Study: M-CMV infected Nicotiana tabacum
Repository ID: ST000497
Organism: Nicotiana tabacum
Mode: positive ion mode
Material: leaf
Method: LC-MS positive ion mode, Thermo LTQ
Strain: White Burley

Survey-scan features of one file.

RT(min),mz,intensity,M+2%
0.96,266.0,1.4e4,-
0.97,234.9,6.0e4,-
0.97,487.1,5.0e4,-
0.97,396.0,3.3e4,13
0.97,191.0,3.1e4,-
0.97,220.2,5.8e4,-
0.97,208.1,2.5e4,-
0.97,300.1,1.9e4,-
0.97,234.1,1.7e4,-
0.97,232.1,1.4e4,-
0.97,178.0,1.4e4,-
0.98,233.1,2.9e4,-
0.99,174.1,4.3e4,-
0.99,484.3,2.2e4,20
1.00,346.0,1.9e4,-
1.00,705.2,1.3e4,-
1.01,186.1,4.7e4,-
1.01,217.2,4.0e4,-
1.02,86.0,3.7e4,-
1.02,295.2,2.3e4,-
1.03,189.1,2.1e4,-
1.05,194.2,5.1e4,-
1.05,192.1,3.8e4,-
1.05,252.0,1.4e4,-
1.06,164.1,3.8e4,-
1.06,238.1,3.8e4,-
1.06,251.1,1.7e4,-
1.07,245.1,2.2e4,-
1.08,338.3,5.5e4,-
1.08,448.0,3.0e4,-
1.09,243.1,2.6e4,-
1.09,317.3,2.0e4,-
1.09,315.1,1.4e4,-
1.09,318.0,1.3e4,-
1.10,296.9,4.4e4,-
1.10,427.1,4.3e4,9
1.10,221.9,3.3e4,-
1.10,316.2,1.5e4,-
1.11,392.0,4.4e4,-
1.11,295.3,1.9e4,-
